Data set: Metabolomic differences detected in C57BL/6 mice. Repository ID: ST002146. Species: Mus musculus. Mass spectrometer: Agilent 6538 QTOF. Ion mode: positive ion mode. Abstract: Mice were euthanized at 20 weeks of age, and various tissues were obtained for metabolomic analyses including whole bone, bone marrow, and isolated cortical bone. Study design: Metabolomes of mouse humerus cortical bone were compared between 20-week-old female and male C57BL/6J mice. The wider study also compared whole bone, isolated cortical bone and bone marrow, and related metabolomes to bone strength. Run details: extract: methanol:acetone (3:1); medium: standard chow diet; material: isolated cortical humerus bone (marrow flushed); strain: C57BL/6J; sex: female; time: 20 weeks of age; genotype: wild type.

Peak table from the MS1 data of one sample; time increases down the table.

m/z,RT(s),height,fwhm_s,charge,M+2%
234.976,195,4.8e3,25,-,-
589.314,195,4.6e3,10,2,-
538.277,195,3.8e3,7,2,-
133.956,195,3.1e3,42,-,-
592.366,195,3.1e3,16,1,-
200.064,195,1.9e3,31,-,-
1038.595,195,1.9e3,16,-,-
533.840,195,1.6e3,15,-,-
577.871,195,1.5e3,18,-,-
578.365,195,1.5e3,14,-,-
153.120,195,1.2e3,12,-,-
566.830,196,8.8e3,18,1,-
576.317,196,5.2e3,12,-,-
294.932,196,3.1e3,42,-,-
250.950,196,2.4e3,25,-,-
545.815,196,1.7e3,29,-,-
1022.621,196,1.6e3,16,-,-
256.957,196,1.5e3,23,-,-
279.090,196,1.4e3,7,-,-
156.100,198,3.7e3,12,-,-
1061.668,198,2.8e3,15,-,-
161.106,198,2.7e3,8,-,-
719.843,198,2.5e3,30,-,-
607.391,198,2.3e3,7,-,-
820.802,198,1.7e3,14,-,-
1125.643,198,1.6e3,14,-,-
686.570,198,1.4e3,16,-,-
353.910,198,1.4e3,23,-,-
794.796,198,1.4e3,10,-,-
421.903,198,1.4e3,16,-,-
582.806,199,5.2e3,14,-,-
563.853,199,4.6e3,15,2,-
447.894,199,3.8e3,23,-,-
584.310,199,3.7e3,12,-,-
671.337,199,3.0e3,25,-,-
561.857,199,2.9e3,11,-,-
515.882,199,2.6e3,40,-,-
571.843,199,2.5e3,15,-,-
620.905,199,2.3e3,19,-,-
437.874,199,2.2e3,33,-,-
647.343,199,1.8e3,22,2,-
804.819,199,1.3e3,11,-,-
282.043,201,4.9e3,45,-,-
1077.644,201,4.9e3,16,1,35
687.309,201,3.2e3,19,-,-
576.827,201,2.9e3,15,-,-
550.620,201,2.4e3,37,-,-
270.975,201,2.2e3,20,-,-
650.843,201,2.2e3,10,-,-
614.871,201,2.2e3,15,-,-
327.896,201,1.8e3,42,-,-
702.850,201,1.8e3,15,-,-
545.824,201,1.7e3,8,-,-
146.978,201,1.7e3,15,-,-
642.847,201,1.6e3,11,-,-
532.877,201,1.4e3,5,-,-
930.771,201,1.2e3,14,-,-
553.864,202,4.9e3,15,-,-
540.878,202,3.5e3,12,-,-
608.866,202,2.9e3,10,-,-
547.263,202,2.0e3,8,-,-
286.947,202,2.0e3,19,-,-
1062.672,202,2.0e3,14,-,-
423.218,202,1.7e3,10,-,-
126.969,202,1.4e3,14,-,-
609.244,203,5.7e3,11,-,-
640.821,203,2.3e3,12,-,-
175.118,203,2.0e3,56,-,-
658.826,203,1.8e3,22,-,-
1081.623,203,1.7e3,14,-,-
668.844,203,1.6e3,16,-,-
420.212,203,1.5e3,10,-,-
480.857,203,1.4e3,11,-,-
736.831,203,1.4e3,22,-,-
150.972,203,1.3e3,16,-,-
139.100,205,6.6e3,15,-,-
549.364,205,5.7e3,11,-,-
503.297,205,3.2e3,12,-,-
636.374,205,2.4e3,7,2,-
751.793,205,2.2e3,7,1,-
820.792,205,2.0e3,26,-,-
489.890,205,1.9e3,8,-,-
956.769,205,1.8e3,26,-,-
904.760,205,1.8e3,25,1,-
184.094,205,1.7e3,12,-,-
590.835,205,1.7e3,15,-,-
625.333,205,1.2e3,10,-,-
628.389,206,5.5e3,16,2,-
709.819,206,3.1e3,30,-,-
454.164,206,2.4e3,29,-,-
315.156,206,2.3e3,30,-,-
275.886,206,1.9e3,27,-,-
521.831,206,1.8e3,27,-,-
369.887,206,1.7e3,30,-,-
794.787,206,1.6e3,14,-,-
332.325,206,1.4e3,12,-,-
560.292,207,8.8e3,16,2,-
259.909,207,7.4e3,68,-,-
570.355,207,4.1e3,8,-,-
620.402,207,3.2e3,18,-,-
